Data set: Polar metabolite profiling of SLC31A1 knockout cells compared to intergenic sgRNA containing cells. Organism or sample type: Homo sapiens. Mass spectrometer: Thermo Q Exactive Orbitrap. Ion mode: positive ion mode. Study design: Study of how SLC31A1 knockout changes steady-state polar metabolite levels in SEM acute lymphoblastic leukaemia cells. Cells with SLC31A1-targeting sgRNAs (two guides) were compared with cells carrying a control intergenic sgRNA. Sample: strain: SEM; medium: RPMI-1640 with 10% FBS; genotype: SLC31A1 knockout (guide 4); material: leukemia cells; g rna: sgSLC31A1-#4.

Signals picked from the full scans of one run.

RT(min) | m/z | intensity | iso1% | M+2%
11.26 | 100.039 | 2.2e5 | - | -
11.28 | 621.192 | 1.3e6 | - | -
11.28 | 291.130 | 1.2e6 | - | -
11.28 | 211.108 | 6.9e5 | - | -
11.28 | 95.060 | 4.1e5 | - | -
11.28 | 321.092 | 4.0e5 | - | -
11.28 | 349.087 | 2.2e5 | - | -
11.29 | 289.053 | 8.3e5 | - | -
11.29 | 221.077 | 5.9e5 | - | -
11.29 | 388.087 | 5.8e5 | - | -
11.29 | 292.066 | 5.7e5 | - | -
11.29 | 267.071 | 2.6e5 | - | -
11.29 | 340.066 | 2.5e5 | - | -
11.29 | 400.243 | 2.5e5 | - | -
11.31 | 334.076 | 7.1e5 | - | -
11.31 | 299.037 | 5.2e5 | - | -
11.33 | 828.088 | 1.3e6 | - | -
11.33 | 352.087 | 7.0e5 | - | -
11.33 | 621.818 | 6.9e5 | - | -
11.33 | 303.047 | 2.4e5 | - | -
11.35 | 280.066 | 1.2e6 | - | -
11.35 | 710.649 | 6.1e5 | - | -
11.37 | 621.568 | 1.6e6 | - | -
11.37 | 359.069 | 7.4e5 | - | -
11.37 | 164.055 | 5.9e5 | - | -
11.37 | 237.050 | 4.6e5 | - | -
11.37 | 382.077 | 2.3e5 | - | -
11.37 | 442.119 | 2.3e5 | - | -
11.37 | 141.066 | 2.2e5 | - | -
11.39 | 621.317 | 2.0e6 | - | -
11.39 | 159.040 | 1.6e6 | - | -
11.39 | 88.039 | 1.0e6 | - | -
11.39 | 828.422 | 1.0e6 | - | -
11.39 | 621.067 | 6.7e5 | - | -
11.39 | 447.124 | 6.0e5 | - | -
11.39 | 277.066 | 5.6e5 | - | -
11.39 | 255.061 | 5.2e5 | - | -
11.39 | 116.034 | 4.6e5 | - | -
11.39 | 74.023 | 2.6e5 | - | -
11.39 | 131.045 | 2.3e5 | - | -
11.41 | 828.255 | 1.2e6 | - | -
11.41 | 621.944 | 4.0e5 | - | -
11.41 | 240.050 | 3.6e5 | - | -
11.43 | 621.443 | 1.9e6 | - | -
11.43 | 709.646 | 1.6e6 | - | -
11.43 | 125.071 | 1.1e6 | - | -
11.43 | 621.693 | 9.4e5 | - | -
11.43 | 362.119 | 6.0e5 | - | -
11.43 | 333.042 | 4.0e5 | - | -
11.43 | 164.092 | 2.4e5 | - | -
11.45 | 710.362 | 2.2e6 | - | -
11.45 | 828.590 | 6.8e5 | - | -
11.45 | 247.056 | 3.4e5 | - | -
11.45 | 993.504 | 2.8e5 | - | -
11.45 | 419.080 | 2.8e5 | - | -
11.45 | 175.144 | 2.3e5 | - | -
11.47 | 827.921 | 1.1e6 | - | -
11.47 | 327.080 | 9.3e5 | - | -
11.47 | 283.056 | 5.7e5 | - | -
11.47 | 828.756 | 5.0e5 | - | -
11.47 | 249.071 | 4.1e5 | - | -
11.47 | 313.175 | 2.8e5 | - | -
11.47 | 414.124 | 2.6e5 | - | -
11.47 | 347.059 | 2.5e5 | - | -
11.49 | 365.068 | 2.0e6 | 10 | -
11.49 | 710.506 | 1.1e6 | - | -
11.49 | 434.105 | 8.0e5 | - | -
11.51 | 360.113 | 1.5e6 | 12 | -
11.51 | 307.066 | 1.4e6 | 15 | -
11.51 | 390.102 | 7.2e5 | - | -
11.51 | 243.050 | 6.5e5 | - | -
11.51 | 381.042 | 4.7e5 | - | -
11.51 | 827.754 | 4.2e5 | - | -
11.51 | 325.076 | 4.2e5 | - | -
11.51 | 424.108 | 4.0e5 | - | -
11.51 | 710.792 | 3.4e5 | - | -
11.51 | 332.060 | 3.3e5 | - | -
11.51 | 993.705 | 3.3e5 | - | -
11.51 | 261.061 | 2.9e5 | - | -
11.53 | 277.103 | 1.2e6 | - | -
11.53 | 192.050 | 7.1e5 | - | -
11.55 | 267.061 | 1.2e6 | - | -
11.55 | 203.150 | 1.1e6 | - | -
11.55 | 228.196 | 4.5e5 | - | -
11.55 | 418.097 | 3.9e5 | - | -
11.55 | 329.048 | 2.6e5 | - | -
11.56 | 290.087 | 1.4e6 | 13 | -
11.56 | 200.111 | 5.8e5 | - | -
11.56 | 256.045 | 4.9e5 | - | -
11.56 | 213.050 | 4.3e5 | - | -
11.56 | 370.076 | 2.6e5 | - | -
11.56 | 384.092 | 2.5e5 | - | -
11.58 | 186.040 | 1.3e6 | - | -
11.58 | 436.108 | 3.7e5 | - | -
11.58 | 344.060 | 3.5e5 | - | -
11.58 | 168.029 | 2.6e5 | - | -
11.60 | 376.087 | 5.7e5 | - | -
11.60 | 298.076 | 4.8e5 | - | -
11.60 | 213.088 | 4.7e5 | - | -
11.60 | 354.082 | 3.8e5 | - | -
11.60 | 193.134 | 3.5e5 | - | -
11.60 | 265.055 | 2.9e5 | - | -
11.60 | 358.097 | 2.8e5 | - | -
11.60 | 301.055 | 2.7e5 | - | -
11.60 | 331.077 | 2.6e5 | - | -
11.60 | 184.024 | 2.6e5 | - | -
11.60 | 181.046 | 2.2e5 | - | -
11.62 | 370.097 | 3.6e5 | - | -
11.62 | 356.060 | 3.6e5 | - | -
11.62 | 302.050 | 3.1e5 | - | -
11.62 | 217.046 | 2.5e5 | - | -
11.62 | 478.119 | 2.3e5 | - | -
11.64 | 346.076 | 6.2e5 | - | -
11.64 | 286.055 | 5.0e5 | - | -
11.64 | 181.008 | 2.5e5 | - | -
11.66 | 288.071 | 2.1e6 | 13 | -
11.66 | 411.124 | 9.4e5 | - | -
11.66 | 364.087 | 6.1e5 | - | -
11.66 | 156.029 | 4.6e5 | - | -
11.66 | 382.097 | 4.6e5 | - | -
11.66 | 319.077 | 3.3e5 | - | -
11.66 | 298.055 | 3.2e5 | - | -
11.66 | 241.045 | 3.1e5 | - | -
11.66 | 227.066 | 2.6e5 | - | -
11.66 | 253.045 | 2.3e5 | - | -
11.68 | 337.087 | 8.4e5 | - | -
11.68 | 309.092 | 3.3e5 | - | -
11.68 | 209.055 | 2.5e5 | - | -
11.70 | 289.066 | 4.0e5 | - | -
11.70 | 393.113 | 2.3e5 | - | -
11.72 | 229.118 | 1.4e6 | 13 | -
11.72 | 359.069 | 5.3e5 | - | -
11.72 | 184.108 | 4.4e5 | - | -
11.72 | 174.040 | 3.3e5 | - | -
11.74 | 361.087 | 2.8e5 | - | -
11.80 | 336.092 | 1.8e6 | 11 | -
11.80 | 245.027 | 9.2e5 | - | -
11.80 | 446.092 | 2.3e5 | - | -
11.80 | 117.055 | 2.2e5 | - | -
11.82 | 214.071 | 6.1e5 | - | -
11.82 | 115.039 | 4.1e5 | - | -
11.82 | 274.067 | 4.0e5 | - | -
11.82 | 262.056 | 2.2e5 | - | -
11.83 | 310.076 | 1.7e6 | 12 | -
11.83 | 218.066 | 8.7e5 | - | -
11.83 | 243.061 | 7.3e5 | - | -
11.83 | 190.071 | 5.6e5 | - | -
11.83 | 187.035 | 3.7e5 | - | -
11.83 | 279.083 | 2.8e5 | - | -
11.83 | 303.032 | 2.4e5 | - | -
11.83 | 355.077 | 2.4e5 | - | -
11.85 | 252.071 | 1.8e6 | 8 | -
11.85 | 200.103 | 1.0e6 | - | -
11.85 | 354.102 | 8.1e5 | - | -
11.85 | 374.071 | 2.7e5 | - | -
11.85 | 404.081 | 2.7e5 | - | -
11.85 | 392.081 | 2.7e5 | - | -
11.85 | 380.081 | 2.3e5 | - | -
11.87 | 313.066 | 1.6e6 | 16 | -
11.87 | 240.071 | 8.2e5 | - | -
11.87 | 340.087 | 7.3e5 | - | -
11.87 | 223.045 | 7.3e5 | - | -
11.87 | 443.051 | 4.7e5 | - | -
11.87 | 314.050 | 4.3e5 | - | -
11.87 | 362.071 | 4.0e5 | - | -
11.87 | 295.056 | 3.1e5 | - | -
11.87 | 187.024 | 3.0e5 | - | -
11.87 | 99.044 | 2.9e5 | - | -
11.87 | 318.045 | 2.6e5 | - | -
11.87 | 434.092 | 2.4e5 | - | -
11.87 | 422.092 | 2.2e5 | - | -
11.89 | 268.066 | 4.2e5 | - | -
11.89 | 247.045 | 3.9e5 | - | -
11.89 | 312.128 | 3.3e5 | - | -
11.89 | 181.061 | 3.1e5 | - | -
11.89 | 165.051 | 2.8e5 | - | -
11.91 | 195.025 | 1.4e6 | - | -
11.91 | 190.035 | 1.3e6 | - | -
11.91 | 208.045 | 1.0e6 | - | -
11.91 | 236.051 | 3.6e5 | - | -
11.91 | 82.014 | 2.6e5 | - | -
11.93 | 123.040 | 2.2e6 | 11 | 16
11.93 | 276.195 | 1.5e6 | 20 | -
11.93 | 164.067 | 1.3e6 | 11 | 15
11.93 | 225.072 | 7.8e5 | - | -
11.93 | 212.087 | 4.7e5 | - | -
11.93 | 238.055 | 4.4e5 | - | -
11.95 | 221.029 | 2.6e5 | - | -
11.97 | 619.165 | 9.1e5 | 20 | -
11.97 | 303.071 | 2.4e5 | - | -
11.99 | 307.077 | 7.5e5 | - | -
11.99 | 310.087 | 6.7e5 | 29 | -
11.99 | 375.055 | 3.1e5 | - | -
12.03 | 212.085 | 4.5e5 | - | -
12.05 | 484.975 | 1.9e6 | 13 | -
12.05 | 216.050 | 1.9e6 | 9 | -
12.05 | 147.029 | 9.2e5 | - | -
12.05 | 502.002 | 8.1e5 | - | -
12.05 | 198.040 | 5.8e5 | - | -
12.05 | 161.044 | 4.4e5 | - | -
12.05 | 207.050 | 4.3e5 | - | -
12.05 | 506.942 | 3.6e5 | - | -
12.05 | 189.039 | 2.7e5 | - | -
12.05 | 85.028 | 2.3e5 | - | -
12.07 | 375.103 | 4.8e5 | - | -
12.07 | 212.106 | 4.3e5 | - | -
12.07 | 547.972 | 2.9e5 | - | -
12.07 | 89.023 | 2.8e5 | - | -
12.08 | 197.092 | 1.0e6 | - | -
12.08 | 330.082 | 9.5e5 | - | -
12.08 | 290.050 | 9.1e5 | - | -
12.08 | 241.118 | 3.8e5 | - | -
12.08 | 129.018 | 3.6e5 | - | -
12.08 | 170.092 | 3.5e5 | - | -
12.08 | 229.032 | 3.5e5 | - | -
12.08 | 243.097 | 2.4e5 | - | -
12.10 | 230.990 | 5.3e5 | - | -
12.10 | 320.061 | 3.2e5 | - | -
12.10 | 245.077 | 2.8e5 | - | -
12.12 | 263.087 | 3.9e5 | - | -
12.14 | 444.031 | 4.8e5 | - | -
12.14 | 261.072 | 4.2e5 | - | -
12.16 | 394.097 | 6.2e5 | - | -
12.16 | 321.092 | 2.6e5 | - | -
12.18 | 324.092 | 1.5e6 | 14 | -
12.18 | 322.076 | 1.3e6 | 12 | -
12.20 | 294.082 | 1.6e6 | 13 | -
12.22 | 264.071 | 2.2e6 | 9 | -
12.22 | 201.039 | 2.3e5 | - | -
12.24 | 271.045 | 3.2e5 | - | -
12.26 | 171.029 | 4.1e5 | - | -
12.26 | 359.060 | 2.2e5 | - | -
12.30 | 223.045 | 2.5e5 | - | -
12.32 | 160.076 | 3.5e5 | - | -
12.34 | 240.071 | 1.7e6 | 8 | -
12.34 | 205.034 | 1.4e6 | 8 | -
12.34 | 189.160 | 8.5e5 | 12 | -
12.34 | 269.062 | 3.2e5 | - | -
12.34 | 241.045 | 2.4e5 | - | -
12.36 | 483.991 | 1.3e6 | 9 | -
12.36 | 206.066 | 5.8e5 | - | -
12.36 | 261.001 | 4.3e5 | - | -
12.36 | 505.959 | 2.7e5 | - | -
12.41 | 368.082 | 3.3e5 | - | -
12.45 | 350.071 | 4.1e5 | - | -
12.49 | 331.077 | 4.1e5 | - | -
12.51 | 259.129 | 1.3e6 | - | -
12.51 | 301.066 | 6.2e5 | - | -
12.51 | 377.069 | 2.9e5 | - | -
12.51 | 273.022 | 2.7e5 | - | -
12.55 | 332.061 | 3.4e5 | - | -
12.57 | 247.045 | 4.0e5 | - | -
12.61 | 338.071 | 5.0e5 | - | -
12.61 | 375.102 | 2.7e5 | - | -
12.63 | 328.075 | 1.3e6 | 10 | -
12.63 | 263.087 | 1.1e6 | 10 | -
12.63 | 343.027 | 6.5e5 | 15 | -
12.65 | 229.118 | 2.2e6 | 12 | -
12.65 | 208.045 | 7.7e5 | - | -
12.65 | 244.045 | 4.8e5 | - | -
12.65 | 344.049 | 3.0e5 | - | -
12.72 | 133.097 | 3.3e5 | - | -
12.76 | 116.071 | 4.0e5 | - | -
12.78 | 424.101 | 3.4e5 | - | -
12.82 | 331.027 | 3.6e5 | - | -
12.84 | 341.047 | 4.6e5 | - | -
12.84 | 309.045 | 4.0e5 | - | -
12.84 | 345.042 | 2.3e5 | - | -
12.90 | 292.066 | 5.4e5 | - | -
12.92 | 988.586 | 3.0e5 | - | -
12.92 | 988.761 | 2.4e5 | - | -
12.94 | 227.103 | 1.5e6 | 12 | -
12.96 | 161.128 | 9.3e5 | - | -
12.96 | 373.037 | 5.0e5 | - | -
12.96 | 368.082 | 4.1e5 | - | -
12.98 | 144.102 | 5.4e5 | - | -
13.00 | 988.821 | 2.5e5 | - | -
13.02 | 361.037 | 3.3e5 | 38 | -
13.04 | 523.998 | 1.7e6 | 12 | -
13.04 | 257.113 | 5.3e5 | - | -
13.04 | 284.060 | 2.4e5 | - | -
13.04 | 545.965 | 2.4e5 | 32 | -
13.06 | 339.055 | 4.1e5 | - | -
13.06 | 256.045 | 3.1e5 | - | -
13.09 | 213.000 | 6.0e5 | - | -
13.13 | 278.087 | 8.4e5 | 11 | -
13.13 | 219.097 | 8.4e5 | 10 | -
13.13 | 988.821 | 3.8e5 | - | -
13.13 | 333.043 | 2.8e5 | - | -
13.15 | 289.139 | 1.3e6 | 14 | -
13.17 | 247.166 | 4.2e5 | 19 | -
13.17 | 136.062 | 4.2e5 | - | -
13.23 | 216.106 | 3.4e5 | - | -
13.25 | 250.038 | 2.9e5 | - | -
13.31 | 287.123 | 2.3e5 | - | -
13.33 | 340.066 | 2.4e5 | - | -
13.43 | 279.034 | 4.0e5 | - | -
13.45 | 301.016 | 4.7e5 | - | -
13.45 | 136.062 | 4.1e5 | - | -
13.45 | 373.160 | 2.6e5 | - | -
13.47 | 186.095 | 2.5e5 | - | -
13.47 | 161.096 | 2.3e5 | - | -
13.49 | 230.113 | 5.0e5 | 10 | -
13.55 | 331.027 | 3.7e5 | - | -
13.55 | 136.062 | 2.9e5 | - | -
13.57 | 216.632 | 2.8e5 | - | -
13.57 | 212.019 | 2.6e5 | - | -
13.59 | 246.181 | 1.4e6 | 13 | -
13.68 | 136.062 | 3.3e5 | - | -
13.70 | 176.092 | 1.0e6 | 9 | -
13.76 | 194.102 | 2.3e5 | - | -
13.78 | 147.113 | 1.2e6 | 6 | -
13.78 | 130.086 | 9.4e5 | 8 | -
13.78 | 203.103 | 3.3e5 | - | -
13.78 | 90.095 | 3.3e5 | - | -
13.80 | 189.087 | 7.4e5 | 10 | -
13.80 | 250.051 | 5.4e5 | - | -
13.80 | 212.106 | 3.2e5 | - | -
13.82 | 304.066 | 1.3e6 | 12 | -
13.82 | 425.140 | 5.6e5 | - | -
13.82 | 194.045 | 4.3e5 | 12 | -
13.82 | 286.055 | 3.9e5 | - | -
13.82 | 258.061 | 2.9e5 | - | -
13.82 | 154.124 | 2.8e5 | - | -
13.84 | 360.032 | 1.9e6 | 19 | 7
13.84 | 555.146 | 1.2e6 | 23 | 7
13.84 | 665.127 | 6.8e5 | 29 | -
13.84 | 276.071 | 4.6e5 | - | -
13.84 | 212.056 | 3.3e5 | - | -
13.86 | 492.182 | 3.8e5 | - | -
13.86 | 441.135 | 2.5e5 | - | -
13.88 | 988.703 | 2.3e5 | - | -
13.90 | 275.123 | 5.0e5 | 14 | -
13.92 | 246.116 | 4.5e5 | - | -
14.02 | 120.066 | 1.5e6 | 5 | -
14.08 | 243.097 | 3.5e5 | 15 | -
14.10 | 168.138 | 2.6e5 | - | -
14.17 | 317.061 | 3.7e5 | - | -
14.19 | 305.134 | 5.0e5 | 21 | -
14.19 | 109.101 | 2.3e5 | - | -
14.21 | 175.110 | 5.2e5 | - | -
14.21 | 175.055 | 2.5e5 | - | -
14.23 | 138.105 | 4.8e5 | - | -
14.23 | 70.065 | 3.6e5 | - | -
14.25 | 260.124 | 2.5e5 | - | -
14.27 | 175.182 | 2.7e5 | - | -
14.29 | 175.125 | 5.9e5 | - | -
14.29 | 175.058 | 3.7e5 | - | -
14.29 | 75.075 | 2.7e5 | - | -
14.29 | 157.108 | 2.2e5 | - | -
14.31 | 185.134 | 3.2e5 | - | -
14.33 | 130.098 | 1.6e6 | 6 | -
14.33 | 184.130 | 7.5e5 | - | -
14.33 | 116.071 | 6.7e5 | - | -
14.33 | 70.065 | 5.2e5 | - | -
14.33 | 386.206 | 4.7e5 | 13 | -
14.33 | 183.076 | 3.3e5 | - | -
14.33 | 396.214 | 2.5e5 | - | -
14.35 | 176.116 | 1.8e6 | 6 | -
14.35 | 197.101 | 2.8e5 | - | -
14.37 | 138.105 | 8.0e5 | - | -
14.39 | 187.131 | 2.5e5 | - | -
14.41 | 167.104 | 6.9e5 | - | -
14.41 | 185.121 | 3.7e5 | - | -
14.43 | 185.119 | 4.3e5 | - | -
14.43 | 155.107 | 3.6e5 | - | -
14.47 | 114.074 | 3.6e5 | - | -
14.55 | 120.066 | 1.1e6 | - | -
14.55 | 112.087 | 2.9e5 | - | -
14.74 | 189.135 | 5.6e5 | 8 | -
14.76 | 120.066 | 1.3e6 | 6 | -
15.12 | 205.082 | 6.5e5 | - | -
15.20 | 146.165 | 5.0e5 | 10 | -
15.54 | 257.933 | 1.6e6 | - | -
15.56 | 337.899 | 1.3e6 | - | -
15.56 | 212.087 | 2.5e5 | - | -
15.58 | 262.888 | 5.9e5 | - | -
15.64 | 342.854 | 3.1e5 | - | -
15.96 | 102.055 | 1.5e6 | - | -
16.06 | 327.008 | 3.4e5 | - | -
16.18 | 120.066 | 1.2e6 | - | -
16.31 | 221.113 | 2.3e5 | - | -
16.41 | 172.133 | 1.2e6 | - | -
16.49 | 120.066 | 1.1e6 | - | -
16.53 | 152.047 | 1.3e6 | - | -
16.53 | 146.092 | 3.2e5 | - | -
16.69 | 176.103 | 3.0e5 | - | -
16.71 | 117.066 | 3.3e5 | - | -
16.77 | 146.165 | 1.3e6 | - | -
16.83 | 147.076 | 9.7e5 | - | -
16.91 | 177.087 | 3.7e5 | - | -
16.95 | 172.133 | 1.2e6 | - | -
17.01 | 261.121 | 4.7e5 | - | -
17.08 | 146.165 | 2.1e6 | - | -
17.38 | 250.051 | 7.2e5 | - | -
17.40 | 75.055 | 2.2e5 | - | -
17.56 | 105.066 | 4.6e5 | - | -
17.60 | 89.107 | 4.9e5 | 6 | -
17.60 | 374.903 | 3.3e5 | 15 | -
17.60 | 165.087 | 2.9e5 | - | -
